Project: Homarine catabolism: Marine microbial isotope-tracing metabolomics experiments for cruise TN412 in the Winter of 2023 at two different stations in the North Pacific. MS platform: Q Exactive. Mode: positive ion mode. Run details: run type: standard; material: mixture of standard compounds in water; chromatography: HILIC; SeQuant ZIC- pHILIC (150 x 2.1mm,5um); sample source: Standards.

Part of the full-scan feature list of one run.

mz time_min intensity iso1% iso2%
123.007 14.46 3.4e4 - -
219.990 14.46 2.2e4 - -
113.108 14.47 7.3e4 - -
488.041 14.47 7.2e4 - -
223.987 14.47 5.4e4 - -
370.991 14.47 3.4e4 - -
126.092 14.47 2.7e4 - -
60.058 14.49 3.6e4 - -
438.998 14.49 3.5e4 - -
627.911 14.49 2.7e4 - -
232.984 14.49 2.5e4 - -
151.097 14.49 2.5e4 - -
416.979 14.50 3.9e4 - -
544.939 14.50 3.5e4 - -
426.048 14.50 3.2e4 - -
131.118 14.50 2.2e4 - -
160.023 14.52 3.1e4 - -
480.940 14.52 2.6e4 - -
308.991 14.53 5.0e4 - -
274.274 14.53 3.8e4 - -
297.049 14.53 3.1e4 - -
264.514 14.53 2.9e4 - -
116.989 14.53 2.4e4 - -
125.108 14.53 2.4e4 - -
216.096 14.55 4.5e4 - -
124.004 14.55 3.6e4 - -
259.148 14.57 2.9e4 - -
603.894 14.57 2.8e4 - -
163.033 14.57 2.7e4 - -
343.296 14.57 2.2e4 - -
314.002 14.58 8.7e4 - -
223.097 14.58 5.0e4 - -
712.879 14.58 2.5e4 - -
164.136 14.58 2.2e4 - -
77.039 14.60 3.0e4 - -
88.051 14.60 2.8e4 - -
313.176 14.60 2.3e4 - -
166.050 14.60 2.2e4 - -
94.546 14.61 1.3e5 - -
167.107 14.61 2.4e4 - -
114.119 14.63 6.5e4 - -
242.020 14.63 6.0e4 - -
182.024 14.63 2.5e4 - -
152.128 14.63 2.4e4 - -
169.122 14.63 2.3e4 - -
455.962 14.63 2.2e4 - -
243.017 14.64 3.4e4 - -
233.981 14.64 3.1e4 - -
142.048 14.64 2.6e4 - -
139.123 14.66 4.1e4 - -
126.041 14.67 1.2e5 - -
259.008 14.69 3.0e4 - -
103.087 14.69 2.6e4 - -
143.011 14.69 2.3e4 - -
196.961 14.71 2.5e4 - -
257.267 14.71 2.3e4 - -
733.853 14.71 2.2e4 - -
95.050 14.72 1.1e5 - -
60.058 14.72 4.5e4 - -
141.005 14.74 8.1e4 - -
214.971 14.74 2.7e4 - -
650.885 14.74 2.7e4 - -
151.112 14.74 2.4e4 - -
138.066 14.74 2.3e4 - -
606.894 14.74 2.2e4 - -
111.081 14.74 2.2e4 - -
628.909 14.77 2.5e4 - -
236.953 14.77 2.5e4 - -
234.134 14.77 2.2e4 - -
604.896 14.78 2.4e4 - -
626.910 14.78 2.3e4 - -
160.023 14.80 2.7e4 - -
181.122 14.81 2.7e4 - -
603.894 14.83 2.7e4 - -
117.103 14.83 2.3e4 - -
648.886 14.84 3.2e4 - -
101.028 14.84 2.6e4 - -
290.269 14.84 2.4e4 - -
116.989 14.84 2.3e4 - -
496.918 14.84 2.3e4 - -
238.988 14.86 7.0e4 - -
628.910 14.86 2.2e4 - -
439.995 14.88 2.9e4 - -
280.002 14.88 2.8e4 - -
105.074 14.89 3.0e4 - -
99.075 14.89 2.5e4 - -
195.975 14.89 2.3e4 - -
118.035 14.91 1.2e5 - -
229.072 14.91 2.4e4 - -
122.097 14.91 2.4e4 - -
95.050 14.92 1.0e5 - -
94.546 14.94 1.2e5 - -
190.957 14.97 3.6e4 - -
313.176 14.97 2.3e4 - -
116.002 15.00 4.7e4 - -
165.051 15.00 3.3e4 - -
174.113 15.00 2.7e4 - -
605.893 15.01 2.4e4 - -
523.896 15.03 3.9e4 - -
320.109 15.05 2.2e4 - -
102.022 15.06 1.5e5 - -
224.037 15.06 4.5e4 - -
398.968 15.06 3.3e4 - -
232.984 15.06 2.5e4 - -
95.050 15.08 1.1e5 - -
267.977 15.08 3.3e4 - -
236.953 15.08 2.3e4 - -
94.546 15.11 1.2e5 - -
125.020 15.14 6.2e4 - -
392.288 15.14 3.2e4 - -
120.033 15.14 2.5e4 - -
240.998 15.14 2.4e4 - -
118.035 15.15 1.0e5 - -
77.039 15.15 3.1e4 - -
226.180 15.15 2.6e4 - -
72.045 15.15 2.3e4 - -
128.082 15.22 2.2e4 - -
60.058 15.25 4.2e4 - -
342.996 15.25 2.4e4 - -
167.047 15.26 7.1e4 - -
130.086 15.26 3.1e4 - -
97.089 15.26 2.9e4 - -
475.962 15.26 2.7e4 - -
260.001 15.26 2.2e4 - -
349.969 15.28 3.5e4 - -
218.975 15.28 3.4e4 - -
474.966 15.28 3.0e4 - -
89.060 15.28 2.9e4 - -
470.903 15.28 2.7e4 - -
226.977 15.29 2.5e4 - -
224.979 15.31 1.1e5 - -
348.967 15.31 8.8e4 - -
119.090 15.31 3.4e4 - -
350.965 15.31 3.2e4 - -
420.902 15.31 3.1e4 - -
207.073 15.31 2.8e4 - -
222.009 15.31 2.6e4 - -
327.993 15.31 2.5e4 - -
101.028 15.31 2.4e4 - -
290.269 15.31 2.4e4 - -
284.004 15.32 1.1e5 30 34
276.965 15.32 6.0e4 - -
384.935 15.32 4.8e4 - -
241.943 15.32 4.3e4 - -
184.057 15.32 3.6e4 - -
258.955 15.32 2.7e4 - -
112.051 15.32 2.3e4 - -
282.970 15.34 4.7e4 - -
286.967 15.34 2.6e4 - -
242.977 15.36 1.2e5 23 41
341.994 15.36 4.2e4 - -
141.005 15.36 4.2e4 - -
304.978 15.36 3.6e4 - -
468.905 15.36 2.9e4 - -
223.005 15.36 2.6e4 - -
221.008 15.37 1.3e5 - -
473.964 15.37 4.3e4 - -
450.948 15.37 3.8e4 - -
167.107 15.37 2.9e4 - -
469.906 15.39 2.5e4 - -
95.025 15.40 5.2e4 - -
260.988 15.42 4.6e4 - -
95.546 15.42 2.9e4 - -
172.153 15.42 2.5e4 - -
216.095 15.43 3.4e4 - -
157.029 15.43 3.1e4 - -
249.996 15.43 2.5e4 - -
126.035 15.43 2.2e4 - -
168.990 15.46 8.0e4 - -
99.056 15.46 6.1e4 - -
94.546 15.48 1.2e5 - -
273.012 15.48 5.8e4 - -
150.979 15.48 3.6e4 - -
118.035 15.51 9.9e4 - -
97.040 15.51 3.8e4 - -
98.985 15.51 2.4e4 - -
336.326 15.51 2.4e4 - -
101.060 15.51 2.2e4 - -
83.039 15.53 2.6e4 - -
169.122 15.53 2.2e4 - -
99.056 15.54 6.2e4 - -
523.896 15.54 2.5e4 - -
240.986 15.56 2.2e4 - -
282.030 15.57 4.7e4 - -
101.028 15.57 2.5e4 - -
438.998 15.59 2.8e4 - -
184.057 15.59 2.5e4 - -
226.180 15.59 2.4e4 - -
308.991 15.60 2.9e4 - -
156.991 15.60 2.7e4 - -
280.999 15.60 2.5e4 - -
73.533 15.62 4.7e4 - -
248.170 15.62 2.6e4 - -
60.058 15.63 4.7e4 - -
94.547 15.68 1.2e5 - -
146.980 15.68 9.8e4 - -
201.039 15.68 8.3e4 - -
95.019 15.68 4.6e4 - -
297.049 15.68 2.9e4 - -
236.052 15.68 2.5e4 - -
